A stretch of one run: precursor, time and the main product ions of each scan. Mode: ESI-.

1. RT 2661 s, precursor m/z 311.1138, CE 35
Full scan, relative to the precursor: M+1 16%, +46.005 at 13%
# Peak m/z;INTENSITY
283.1529;1000
147.0568;603
296.1193;269
268.1628;246
293.2261;190
267.0360;158
265.1235;154
291.0517;97
269.3052;88
160.8235;37
281.1349;32
94.9130;29
252.0993;28
191.1703;26
279.1852;20
163.0475;19
239.1573;19
295.0995;18
249.9961;17
233.2623;16
255.2004;16
253.1569;15
149.1385;14
173.1283;14
220.8791;12

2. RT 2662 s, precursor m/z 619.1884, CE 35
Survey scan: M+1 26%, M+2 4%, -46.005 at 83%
# Peak m/z;INTENSITY
443.3279;1000
601.3310;592
263.1283;131
575.3909;121
337.0410;110
573.1741;102
193.1285;95
557.5502;82
559.2764;75
529.0980;70
571.0705;59
355.0372;54
487.3807;36
583.5571;36
320.2421;28
253.1223;27
514.6144;25
197.0914;25
461.1442;25
201.0256;25
545.4029;24
539.2971;23
560.3329;22
496.2971;21
469.0167;18
530.3032;18
602.1496;18
572.1924;17
577.3328;17
400.0262;17
481.3243;17
531.3106;17
501.3254;17
447.1247;16
425.1777;16
401.1907;15

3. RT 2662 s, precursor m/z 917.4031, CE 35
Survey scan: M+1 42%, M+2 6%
# Peak m/z;INTENSITY
741.4282;1000
899.2086;866
873.1926;602
593.5562;451
739.3621;380
815.2989;332
591.4774;289
399.2820;276
881.4097;221
869.2761;214
755.2291;204
719.6167;167
797.0271;157
740.4133;148
871.2919;147
704.1492;139
887.8442;138
793.0500;138
609.5657;119
461.5470;119
669.2789;115
737.2715;100
855.3765;97
560.3746;81

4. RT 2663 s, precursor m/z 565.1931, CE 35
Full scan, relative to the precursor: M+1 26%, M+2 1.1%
# Peak m/z;INTENSITY
339.1768;1000
340.2225;829
327.1693;547
328.1645;492
357.0063;251
356.2431;146
547.4178;134
357.9709;127
518.9348;106
505.3874;101
529.4678;59
271.1935;48
403.3257;43
548.1785;43
519.7762;42
524.1676;38
362.3371;36
272.1692;36
270.1489;36
506.3704;34
389.3075;32
473.2655;27
490.3120;26
450.4421;26
229.0379;23
523.4449;22
503.4088;21
269.1380;20
535.3242;20
479.1110;19
521.2579;16
224.1408;15
442.4291;15
534.1620;15
341.3242;15
432.1224;14

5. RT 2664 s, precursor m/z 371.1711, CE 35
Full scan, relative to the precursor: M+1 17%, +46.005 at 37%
# Peak m/z;INTENSITY
209.1594;1000
327.1255;122
194.1808;99
329.1576;77
356.0997;71
167.1390;64
282.9273;62
309.0829;45
295.2882;40
160.9419;34
148.0066;33
147.0051;28
255.2691;25
121.1242;24
227.1818;23
230.9386;22
235.0231;20
353.0266;20
157.0240;13

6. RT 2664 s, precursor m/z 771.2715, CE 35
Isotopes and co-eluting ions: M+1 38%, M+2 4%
# Peak m/z;INTENSITY
727.2538;1000
753.3966;375
501.1686;332
595.3032;295
433.2817;234
711.2945;112
510.8951;112
752.2441;109
609.3656;100
741.4550;99
623.3879;98
608.6808;88
435.2614;85
709.2878;77
735.3315;77
477.1263;76
734.5176;73
642.3179;72
603.2584;70
685.0151;67
725.2097;65
749.0419;65
718.2477;62
723.0184;61
726.0445;59
507.3821;55
627.0883;51
547.3522;51
473.1923;46
737.5370;44
355.2622;43
691.6985;43
441.1950;42
382.2006;39
750.9842;39
284.8497;38

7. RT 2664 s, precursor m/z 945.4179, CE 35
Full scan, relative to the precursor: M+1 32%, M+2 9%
# Peak m/z;INTENSITY
901.4486;1000
927.3586;85
827.4380;72
873.7233;47
885.5870;43
927.9916;39
413.1183;36
795.3715;33
811.4203;28
681.3143;27
769.4084;24
884.5729;22
765.3373;22
925.4910;18
783.7090;18
637.3008;16

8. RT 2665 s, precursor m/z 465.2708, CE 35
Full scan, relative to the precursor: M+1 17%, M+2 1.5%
# Peak m/z;INTENSITY
303.3209;1000
447.3128;390
285.2764;292
327.2947;38
333.2095;16
345.3758;15
301.3166;14
267.3051;11

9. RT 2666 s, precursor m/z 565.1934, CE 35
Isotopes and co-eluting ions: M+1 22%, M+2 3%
# Peak m/z;INTENSITY
339.1332;1000
340.1706;807
327.1721;546
328.2462;410
356.9294;194
357.8278;162
547.4341;130
505.3143;104
506.2083;89
519.0176;81
548.3771;74
518.3171;60
229.1339;55
362.2198;53
356.2449;52
361.0673;48
521.7524;44
403.4976;44
271.9393;43
253.0549;42
271.1217;41
421.0639;35
490.2383;34
402.8407;29
389.2332;27
524.3603;26
484.9857;25
522.5955;25
477.4796;24
355.2180;24
404.2064;22
385.1949;22
523.6930;19
465.3580;17
516.1672;17
510.1424;16

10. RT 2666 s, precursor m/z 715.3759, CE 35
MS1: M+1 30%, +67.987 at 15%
# Peak m/z;INTENSITY
697.4302;1000
539.3276;847
377.4262;363
671.3408;144
521.4227;79
315.3183;70
679.1929;68
655.4085;67
653.3908;65
635.3441;64
696.2918;62
579.4688;59
477.3821;47
670.3793;32
337.1341;24
327.3123;20
447.2420;19
685.3762;16
654.1321;16
359.3641;15
507.2524;15
497.5125;14
393.3865;14
535.4344;14
609.4116;13
489.4131;13
417.0471;11
684.7292;11
597.5241;11
455.0848;10
669.4261;10

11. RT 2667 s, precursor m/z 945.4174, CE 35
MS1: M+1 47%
# Peak m/z;INTENSITY
901.5486;1000
650.9866;132
927.3522;98
666.7241;73
647.8909;54
601.1796;53
697.7624;51
813.3486;49
607.2375;46
527.3097;46
821.4630;43
783.3944;42
639.3902;42
837.2197;40
739.2358;33
765.7729;29
847.5180;29
827.2569;24
888.3320;21

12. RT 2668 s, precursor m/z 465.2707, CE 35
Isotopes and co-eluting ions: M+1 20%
# Peak m/z;INTENSITY
303.2791;1000
447.3228;379
285.2183;273
327.2295;31
317.3189;20
345.2853;12
333.1049;12

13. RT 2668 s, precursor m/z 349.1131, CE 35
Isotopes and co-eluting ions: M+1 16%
# Peak m/z;INTENSITY
267.1638;1000
331.1499;172
205.1729;138
305.1913;133
268.1741;102
98.9520;73
223.0745;55
330.3396;33
307.1076;20
187.1799;19
145.1587;16
139.0477;13
156.1569;13
206.1985;11
269.2302;10

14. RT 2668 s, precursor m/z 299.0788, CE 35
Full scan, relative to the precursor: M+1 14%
# Peak m/z;INTENSITY
239.0573;1000
255.0939;657
240.1430;124
284.0790;71
256.0572;55
257.1776;44
212.2144;36
269.1234;17

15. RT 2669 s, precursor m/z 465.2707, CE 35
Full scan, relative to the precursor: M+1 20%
# Peak m/z;INTENSITY
303.2824;1000
447.3282;372
304.2705;284
285.3158;279
448.3148;159
286.3573;79
327.3275;35
317.3953;18
345.2551;12
328.3039;11
301.3657;11

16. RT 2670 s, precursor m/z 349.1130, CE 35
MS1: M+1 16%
# Peak m/z;INTENSITY
267.2228;1000
155.1057;210
331.1089;198
205.2441;133
305.2267;126
268.2792;66
98.9793;64
223.0407;59
330.4113;25
307.2668;23
187.1734;18
304.3528;17
206.1925;10
156.1802;10

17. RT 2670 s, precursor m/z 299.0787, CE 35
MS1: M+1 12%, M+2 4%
# Peak m/z;INTENSITY
239.0733;1000
255.0747;628
240.0600;109
284.0195;64
256.1227;57
257.0925;38
212.1408;36
269.1743;21

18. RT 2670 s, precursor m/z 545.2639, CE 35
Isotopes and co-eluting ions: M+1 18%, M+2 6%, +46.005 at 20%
# Peak m/z;INTENSITY
527.2807;1000
511.2579;50
529.2482;23
425.3597;19

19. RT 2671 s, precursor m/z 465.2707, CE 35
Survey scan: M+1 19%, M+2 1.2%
# Peak m/z;INTENSITY
303.3104;1000
447.2952;386
304.2817;310
285.3485;282
448.3262;162
327.2879;32
317.2588;23
301.3130;13
345.2944;13
328.3624;11

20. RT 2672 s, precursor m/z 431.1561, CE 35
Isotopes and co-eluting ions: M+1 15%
# Peak m/z;INTENSITY
269.1426;1000
311.2362;776
388.2505;316
413.4491;232
285.1559;152
386.3971;140
382.9102;110
387.3358;102
399.2167;101
341.2281;86
280.8034;84
136.9470;82
299.3560;75
400.4076;61
414.2423;61
385.2710;56

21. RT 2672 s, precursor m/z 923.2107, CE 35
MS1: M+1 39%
# Peak m/z;INTENSITY
599.3189;1000
761.1849;310
905.2720;134
743.1215;92
879.3815;69
555.2904;63
563.1420;58
701.3847;57
671.4150;43
725.3432;34
581.3257;31
747.0894;31
763.1998;28
773.5441;28
641.0720;24
731.5877;18
515.3356;18
843.4008;17
625.6401;16
833.1939;13
618.3400;13
311.3191;12
895.4698;12
695.4570;12
861.8292;11
429.1699;11
653.5734;10

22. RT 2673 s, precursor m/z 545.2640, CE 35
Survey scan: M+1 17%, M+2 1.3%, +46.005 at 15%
# Peak m/z;INTENSITY
527.3231;1000
511.3276;47
529.3144;28
425.2767;23

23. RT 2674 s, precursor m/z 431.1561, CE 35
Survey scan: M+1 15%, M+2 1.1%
# Peak m/z;INTENSITY
269.0944;1000
311.1821;761
399.2516;482
254.9606;178
387.0684;165
341.0322;121
325.0600;109
283.1829;95
180.9606;95
413.0281;74
403.1460;70
416.1476;70
240.2186;65
321.2432;61
401.0170;52
265.0403;50
160.9964;49
179.0147;39
385.3258;34

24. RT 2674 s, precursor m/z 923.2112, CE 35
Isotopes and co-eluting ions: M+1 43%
# Peak m/z;INTENSITY
599.3203;1000
761.4028;337
743.3211;77
863.3669;71
879.2888;63
725.1449;63
701.3410;62
905.2437;61
563.2408;53
641.3200;50
581.3751;50
417.1224;36
555.3041;28
706.9567;28
865.4869;28
747.3916;27
429.2765;26
887.1771;23
447.1111;23
653.3145;19
613.4264;19
595.1650;19
885.5544;17
493.4919;16
554.0101;16
893.3637;16
833.0668;15
399.3250;15
348.9343;15
381.4250;15
671.4960;14
731.4521;13
633.1489;11
862.3162;10

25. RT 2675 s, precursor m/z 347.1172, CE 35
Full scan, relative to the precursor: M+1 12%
# Peak m/z;INTENSITY
267.2095;1000
155.0971;214
329.2618;195
303.2072;125
205.1939;116
223.1414;53
328.1259;25
185.0445;17
167.1402;16
319.2004;12
285.1893;12

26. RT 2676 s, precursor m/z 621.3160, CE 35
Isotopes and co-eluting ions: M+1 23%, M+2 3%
# Peak m/z;INTENSITY
579.1324;1000
561.1881;770
285.0836;761
284.0732;655
489.1498;443
309.1981;144
603.2037;91
399.2415;73
471.0155;70
241.0536;68
283.1978;49
327.1626;43
213.0941;43
267.1929;36
338.8918;34
473.3442;32
459.2875;31
429.1213;28
427.1767;23
231.0329;21
562.2162;20
351.1093;20
207.0304;17
580.1749;17
299.1801;16
531.0461;16
311.0486;16
239.1556;16
577.3643;16
188.9423;15
217.0563;15
381.0399;15
333.0170;13
393.1622;13
499.1594;12
286.1425;12

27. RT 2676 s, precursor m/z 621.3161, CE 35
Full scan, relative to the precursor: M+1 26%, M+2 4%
# Peak m/z;INTENSITY
579.2552;1000
561.1697;822
284.1646;744
285.1840;637
489.1396;507
399.1761;124
309.1828;113
603.1680;102
471.1708;80
283.2762;47
267.0616;44
241.0427;42
499.3217;38
327.0782;29
351.1569;27
299.1138;19
461.1151;19
580.2269;18
459.1383;18
339.1875;17
402.9742;16
213.0997;15
385.2554;15
561.7703;15
427.1819;15
255.0528;15
559.2997;14
218.9907;13
585.3977;13
357.2850;12
490.0526;12
207.0187;12
273.1094;12
447.3182;11
228.1785;11
184.2185;11

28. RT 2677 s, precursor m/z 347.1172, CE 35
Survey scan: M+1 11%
# Peak m/z;INTENSITY
267.1208;1000
329.1605;222
155.1242;202
205.1430;139
303.1758;129
223.1812;58
285.0542;16
167.1197;16
328.0946;14
187.0981;14
319.2581;13
185.0693;11

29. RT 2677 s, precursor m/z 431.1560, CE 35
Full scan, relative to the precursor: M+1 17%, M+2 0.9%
# Peak m/z;INTENSITY
251.2798;1000
269.1444;594
345.4102;385
329.6692;332
386.2879;331
413.6660;298
199.9521;261
397.1340;219
208.9925;202
270.0847;193
389.6566;187
418.4011;138
416.4874;124
372.3281;123
387.2063;114
284.8937;95
401.4607;94
354.4250;79
268.2058;79
312.0333;72
370.3322;67
371.3560;35

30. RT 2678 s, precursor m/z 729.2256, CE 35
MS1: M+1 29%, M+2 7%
# Peak m/z;INTENSITY
685.2248;1000
711.3702;851
684.3539;787
567.3234;750
552.4261;725
553.5934;493
605.1317;379
551.6972;362
669.2579;302
668.3947;234
643.2740;231
710.3718;216
417.3141;214
699.1271;188
537.2662;185
447.3148;183
548.9611;177
391.3042;175
566.4230;165
283.0116;165
627.1878;157
530.3184;156
611.4355;156
479.4440;153
565.0489;152
541.1169;140
693.4105;135
373.3857;122
613.5799;121
641.4832;121
270.9109;119
519.4047;112
595.7958;110
533.3400;106
649.3193;104
219.2578;104

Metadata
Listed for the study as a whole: Petroselinum crispum, blank sample
Mass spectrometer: LTQ-FT (Thermo Fisher Scientific)
Sample: cultivar: Paramount; organism: Petroselinum crispum; treatment: greenhouse grown, 34S labeled
Data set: LC-MS analysis of parsley
Repository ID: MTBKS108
